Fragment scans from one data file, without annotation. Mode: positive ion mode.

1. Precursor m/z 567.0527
DOMINANT | 431.036
MAJOR | 159.005 295.021 567.053
MINOR | 117.076 125.996 129.872 152.173 189.810 214.140 230.834 234.165 236.142 266.326 271.278 292.353 316.827 370.992 376.434 408.740 409.133 421.057 423.151 431.800 445.989 487.901 495.244 536.959

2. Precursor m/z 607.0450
DOMINANT | 198.998 335.013 471.028
MAJOR | 197.990
MINOR | 131.073 141.844 168.992 226.959 252.791 262.264 290.823 312.699 324.855 369.350 370.351 392.816 414.961 446.422 458.174 462.458 465.189 472.032 491.252 505.739 512.083 531.987 551.498 574.164

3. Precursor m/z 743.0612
DOMINANT | 335.013 471.029 607.045
MAJOR | 198.997 743.060
MINOR | 100.099 141.048 197.990 205.015 237.271 237.275 241.284 308.016 321.987 334.005 360.346 387.918 429.040 433.763 444.812 489.026 495.099 550.098 575.927 610.214 622.695 682.845 702.839

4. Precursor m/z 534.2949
DOMINANT | 534.294
MAJOR | 104.108 475.221
MINOR | 145.817 162.871 172.859 205.923 214.980 217.253 219.247 228.103 264.244 267.823 295.976 301.310 314.878 327.944 329.853 344.844 349.697 398.725 413.198 415.919 442.481 445.425 499.113 503.561 517.994

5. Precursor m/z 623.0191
DOMINANT | 350.987 487.003
MAJOR | 214.972 623.020
MINOR | 202.242 238.213 238.216 269.785 322.170 384.920 433.955 485.995 488.007 547.679 563.087
TRACE | 147.186 154.028 155.960 184.153 199.168 270.798 290.721 296.289 323.095 371.895 429.824 433.816 519.336

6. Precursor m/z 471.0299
DOMINANT | 335.013 471.029
MAJOR | 198.998
MINOR | 336.016

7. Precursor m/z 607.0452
DOMINANT | 335.013 471.029 607.045
MAJOR | 198.998
MINOR | 160.109 169.058 180.963 197.990 239.208 303.228 334.005 337.854 351.693 362.868 399.970 413.938 415.145 416.290 470.021 485.754 509.743 511.829 523.042 533.580 536.142 536.650 538.597 548.909

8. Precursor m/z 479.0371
DOMINANT | 479.036
MAJOR | 121.832 130.970 133.177 156.831 156.990 158.093 166.914 179.125 187.999 188.100 197.781 200.993 346.733 371.451 387.956 473.061

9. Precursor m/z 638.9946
DOMINANT | 230.946 366.961
MAJOR | 502.977 638.992
MINOR | 112.939 136.979 142.836 187.779 208.199 237.175 238.094 238.099 258.256 274.143 304.082 314.302 350.987 352.985 362.024 365.002 365.953 366.185 366.325 371.087 436.685 449.318 472.055 562.109

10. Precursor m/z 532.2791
DOMINANT | 104.108 532.278
MAJOR | 473.205
MINOR | 102.003 145.000 162.956 210.768 211.073 221.231 254.965 297.107 337.066 361.207 364.891 383.428 397.448 428.655 437.297 441.429 462.373 473.226 479.261
TRACE | 138.914 141.844 165.872 172.903 260.218 451.925

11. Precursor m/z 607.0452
DOMINANT | 198.998 335.013
MAJOR | 471.029
MINOR | 197.990
TRACE | 136.874 138.139 144.923 184.152 212.819 220.875 229.277 231.949 279.962 291.755 298.063 342.278 343.281 365.698 397.347 404.344 417.723 466.780 481.420 494.699 508.370 524.774 547.727 585.093

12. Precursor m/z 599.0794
DOMINANT | 599.079
MAJOR | 159.006 449.047 463.063
MINOR | 173.021 313.031 326.039 407.970 433.856 491.254 510.116
TRACE | 129.866 148.107 184.865 191.198 216.062 221.778 236.950 282.964 284.986 286.841 303.333 316.005 321.013 322.401 327.047 379.944 456.501

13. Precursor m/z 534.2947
DOMINANT | 104.108 534.294
MAJOR | 475.221
MINOR | 137.842 151.092 154.187 160.920 164.116 228.137 235.035 251.302 260.954 264.169 273.276 281.206 307.155 315.130 333.372 337.002 343.821 345.833 361.444 383.224 383.322 416.804 433.931 459.493 529.380

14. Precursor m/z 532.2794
DOMINANT | 104.108 473.206 532.279
MINOR | 132.068 138.994 162.956 178.843 179.087 199.856 215.840 218.193 259.131 261.076 272.222 276.987 291.918 313.808 321.376 347.767 349.367 351.664 357.062 374.248 377.198 385.016 495.071 496.440 496.940

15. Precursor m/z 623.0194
DOMINANT | 350.987 487.003 623.019
MAJOR | 214.972
MINOR | 104.064 147.065 152.933 237.781 238.212 244.131 251.903 263.082 294.969 309.268 332.785 352.754 361.723 398.164 467.836 473.254 485.995 490.978 491.288 491.296 527.206 573.373 582.494 595.549

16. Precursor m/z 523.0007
DOMINANT | 104.108 184.074 372.969
MAJOR | 116.040 172.988 176.792 178.100 200.004 209.240 209.260 234.237 276.827 316.148 316.903 341.161 377.302 379.294 380.252 386.985 471.260 480.490 486.961 510.107 521.448 523.000

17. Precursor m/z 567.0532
DOMINANT | 431.036 567.052
MAJOR | 295.021
MINOR | 120.922 137.912 159.006 183.776 238.109 305.103 337.788 350.292 353.678 356.214 371.423 384.047 425.018 467.257 471.397 494.831 553.922

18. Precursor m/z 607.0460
DOMINANT | 198.998 335.013 471.029
MAJOR | 607.044
MINOR | 197.990
TRACE | 108.895 143.160 179.121 197.890 200.001 209.897 260.916 298.271 320.664 336.017 348.096 397.899 410.348 415.089 470.021 480.046 507.993 534.234 537.530 546.403 551.830 566.395 570.609

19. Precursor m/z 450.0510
DOMINANT | 159.006 313.031
MAJOR | 177.016 295.021 450.050
MINOR | 160.009 176.008 183.130 214.847 252.235 314.035 320.062 352.073 360.948
TRACE | 179.905 208.974 230.052 242.079 259.973 269.003 271.757 340.273 344.419 352.344 355.670 424.402

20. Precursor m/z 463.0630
DOMINANT | 463.063
MAJOR | 159.006 173.021 313.031 327.047
MINOR | 104.106 119.993 139.049 144.108 156.925 176.008 217.259 221.754 228.969 258.086 268.228 306.667 329.075 332.256 332.851 333.265 356.235
TRACE | 210.174

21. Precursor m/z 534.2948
DOMINANT | 104.108 534.294
MAJOR | 475.221
MINOR | 101.051 113.103 130.950 144.073 149.807 166.980 167.071 179.190 183.004 216.078 218.756 242.023 285.172 326.199 341.269 346.881 348.907 359.684 381.238 383.770 388.135 391.802 393.424 405.009 442.102

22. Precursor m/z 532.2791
DOMINANT | 532.279
MAJOR | 104.108 473.205
MINOR | 109.883 136.918 146.170 193.097 240.131 271.725 276.919 279.690 282.290 287.101 292.166 292.285 328.961 346.147 349.810 354.096 354.120 369.293 428.267 429.732 436.330 456.879 468.510 470.705 471.999

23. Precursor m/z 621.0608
DOMINANT | 485.045 621.060
MAJOR | 335.013 349.028 471.029
MINOR | 112.062 131.911 141.174 142.979 173.843 175.970 190.060 197.003 198.998 212.006 238.243 260.257 264.053 290.900 350.031 357.013 418.187 422.839 426.796 537.021 569.332 573.128 612.767

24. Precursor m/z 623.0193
DOMINANT | 350.987
MAJOR | 214.972 487.003 623.019
TRACE | 213.013 213.964 238.204 299.333 322.874 335.013 336.017 349.029 418.111 485.044 618.838

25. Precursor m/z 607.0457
DOMINANT | 335.013 471.029 607.045
MAJOR | 198.998
MINOR | 197.990
TRACE | 102.030 181.180 272.954 300.923 301.162 313.720 333.998 334.005 336.017 427.740 470.021 472.032 485.348 491.354 555.554 563.288

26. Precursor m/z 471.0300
DOMINANT | 198.998 335.013
MAJOR | 471.029
MINOR | 197.990
TRACE | 109.853 120.043 165.121 174.077 174.136 182.049 184.054 185.876 190.086 191.080 191.876 193.174 193.919 200.227 211.008 213.957 220.047 224.768 248.780 283.177 312.944 316.705 330.650 336.016

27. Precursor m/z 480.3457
DOMINANT | 104.108 480.344
MINOR | 112.961 113.845 122.839 123.004 124.024 140.930 141.838 199.084 201.934 214.006 248.159 285.147 285.832 294.282 295.913 316.047 323.977 347.244 352.220 360.193 371.675 439.091

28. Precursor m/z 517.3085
DOMINANT | 104.108 457.231 459.247
MAJOR | 146.982 230.945 458.235 517.309
MINOR | 119.026 139.069 161.076 190.929 203.761 239.975 244.961 251.057 269.760 294.940 346.239 354.263 366.799 366.961 367.208 380.977 382.423 411.870 450.705 493.445 507.540

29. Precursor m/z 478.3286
DOMINANT | 478.328
MINOR | 206.055 419.255
TRACE | 109.110 118.836 123.163 131.068 133.147 139.074 167.931 170.043 196.162 197.114 309.934 334.227 348.675 399.265 441.381

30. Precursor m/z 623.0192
DOMINANT | 350.987 487.003 623.019
MAJOR | 214.972
MINOR | 213.964 335.013 351.990 486.048 488.006
TRACE | 180.022 184.073 198.998 238.207 282.709 290.929 326.726 349.028 349.979 353.325 354.912 455.019 472.032 482.496 495.441 497.780 543.119 543.922 572.443

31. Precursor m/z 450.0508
DOMINANT | 159.005 313.031
MAJOR | 295.021 314.035 450.050
MINOR | 160.009 177.016
TRACE | 108.844 132.122 163.977 167.941 182.202 185.187 226.830 243.196 312.218 330.185 352.105 378.124 417.669 429.478 447.296

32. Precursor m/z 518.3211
DOMINANT | 104.108 459.247
MAJOR | 518.320
MINOR | 146.982 150.134 160.826 179.934 211.007 220.972 229.986 240.188 251.254 284.725 294.990 295.811 298.005 303.932 313.273 420.257 458.235 472.307 493.011
TRACE | 118.074 252.107 256.732 453.386 453.449 458.035

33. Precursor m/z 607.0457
DOMINANT | 335.013 471.029 607.045
MAJOR | 198.998
MINOR | 336.016 472.033
TRACE | 169.125 197.990 222.107 239.206 274.893 275.945 276.812 312.173 350.987 368.966 431.777 433.044 437.485 443.336 447.374 470.022 471.961 491.250 496.751 504.136 539.828 586.531

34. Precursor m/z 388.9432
DOMINANT | 252.927
MAJOR | 106.882 112.144 120.029 131.992 149.062 151.933 162.162 169.915 172.970 180.982 209.018 231.292 238.916 283.046 296.220 312.729 320.713 351.754 352.251 353.211 355.057 359.037 368.714 380.786 383.980 385.295 388.943

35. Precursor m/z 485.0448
DOMINANT | 485.044
MAJOR | 198.998 335.013 349.029
MINOR | 113.970 135.145 141.033 156.957 161.977 171.077 212.956 213.013 217.777 246.786 251.758 333.892 343.119 343.799 350.987 379.042 379.048 390.155 402.881 475.148
TRACE | 196.777 197.055 327.192 332.244

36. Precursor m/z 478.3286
DOMINANT | 478.328
TRACE | 101.126 102.004 122.071 124.056 125.152 139.999 175.015 180.806 196.802 234.804 247.288 281.005 397.003 424.791 429.003 444.195 466.421

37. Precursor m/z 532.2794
DOMINANT | 532.279
MAJOR | 104.108 473.205
MINOR | 124.064 135.855 147.927 149.124 156.087 166.156 167.882 185.035 201.814 227.928 237.293 243.951 254.140 275.780 307.348 347.039 368.332 368.815 368.888 382.415 396.341 465.029 495.903 496.323 523.568

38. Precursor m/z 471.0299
DOMINANT | 335.013
MAJOR | 198.998 471.029
MINOR | 110.102 125.063 141.009 174.786 194.927 221.798 230.094 249.194 257.195 274.868 303.369 321.980 364.046 368.743 371.038
TRACE | 108.918

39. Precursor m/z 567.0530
DOMINANT | 431.036 567.052
MAJOR | 159.005 295.021
MINOR | 112.976 181.178 206.215 223.871 228.799 237.213 333.729 341.414 366.839 385.359 385.761 430.921 439.422 469.952 485.325 487.320 490.369 494.499 501.303 507.138 507.247 536.740 537.103 549.047

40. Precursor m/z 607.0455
DOMINANT | 198.998 335.013
MAJOR | 471.029 607.044
MINOR | 197.990
TRACE | 130.164 174.076 177.145 290.991 334.005 403.314 405.757 408.433 442.893 470.021 477.022 491.311 586.844 595.039

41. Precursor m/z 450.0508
DOMINANT | 159.006 313.031
MAJOR | 160.009 295.021 450.050
MINOR | 177.016 185.998 314.035 329.811 370.421
TRACE | 117.936 128.826 154.157 210.168 238.060 247.882 249.059 250.971 267.995 305.906 308.720 312.689 316.317 318.937 396.014 420.919 435.123 441.777

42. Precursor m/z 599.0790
DOMINANT | 599.078
MAJOR | 463.062
MINOR | 148.108 173.021 187.855 193.183 233.273 262.862 286.238 294.971 308.189 320.247 327.046 336.199 341.876 346.935 392.047 414.910 426.700 430.509 457.336 480.270 498.445 512.788 539.079 545.190 550.257 580.939

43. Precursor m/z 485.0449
DOMINANT | 198.998
MAJOR | 213.013 335.013 349.029 485.044
MINOR | 113.050 127.846 138.114 164.025 212.006 213.964 224.152 228.130 237.770 262.831 267.069 283.222 296.827 307.312 313.336 315.672 319.035 349.176 355.102 381.469 432.503 462.424 481.971

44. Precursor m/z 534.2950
DOMINANT | 104.108 534.294
MAJOR | 475.221
TRACE | 119.029 126.914 127.105 176.813 195.169 197.820 201.166 214.048 226.894 240.981 242.842 271.773 274.084 278.113 323.707 337.840 382.195 416.803 443.307 451.653 460.336 478.011 478.581 491.232 506.526

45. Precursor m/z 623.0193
DOMINANT | 487.002 623.018
MAJOR | 350.987
MINOR | 140.069 177.845 214.971 238.209 297.966 309.968 449.831 450.877 455.804 473.037 475.161 486.048 513.975 543.802 574.289 617.152
TRACE | 242.890 261.729 359.099 377.425 392.787 408.790 446.876 448.290 619.696

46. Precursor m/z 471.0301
DOMINANT | 198.998 335.013
MAJOR | 471.029
MINOR | 115.109 122.889 129.834 130.882 160.070 166.191 167.801 197.990 198.116 216.955 217.954 281.886 320.181 331.078 336.016 356.307 468.856
TRACE | 131.985 160.079 185.817 287.998 319.186 459.016

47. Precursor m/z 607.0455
DOMINANT | 471.029 607.045
MAJOR | 335.013
MINOR | 120.851 133.903 136.887 149.098 175.895 196.077 198.998 206.887 221.125 254.924 255.836 263.924 282.214 381.853 386.288 393.435 421.288 433.069 453.345 463.951 470.020 516.980 567.230 574.862 605.155

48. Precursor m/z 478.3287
DOMINANT | 478.328
MINOR | 206.055 419.255
TRACE | 104.108 137.881 142.117 156.864 163.088 164.884 173.924 211.883 213.257 216.986 217.089 233.874 248.031 259.828 276.712 284.843 292.057 339.195 354.731 364.779 378.233 394.099 396.341 426.786 452.675

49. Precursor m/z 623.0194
DOMINANT | 350.987 623.019
MAJOR | 487.003
MINOR | 105.090 134.170 152.845 154.953 156.926 179.028 179.188 214.971 223.125 238.214 253.316 254.892 262.758 271.244 276.286 302.189 324.952 354.931 387.138 407.440 430.472 454.428 506.463 516.330 524.076

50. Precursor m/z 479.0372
DOMINANT | 104.125 117.149 130.864 133.041 135.157 156.968 162.023 164.823 165.959 177.807 180.948 195.214 210.207 213.238 221.222 245.234 269.750 276.768 281.829 282.992 319.879 327.292 331.366 357.425 373.202 406.991 410.224 479.036

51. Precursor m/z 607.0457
DOMINANT | 335.013 471.029 607.045
MINOR | 125.104 125.954 151.829 167.801 194.863 198.998 232.888 234.138 274.027 316.804 393.484 408.272 470.021 502.185 571.820
TRACE | 101.124 104.973 121.119 130.168 157.874

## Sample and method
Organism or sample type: Bathymodiolus puteoserpentis
Sample: method: AP-MALDI imaging, DHB matrix, positive mode
Study: MetaboLights MTBLS805 - GNPS Spatial metabolomics of in situ, host-microbe interactions (On-tissue MALDI imaging MS/MS assay)
MassIVE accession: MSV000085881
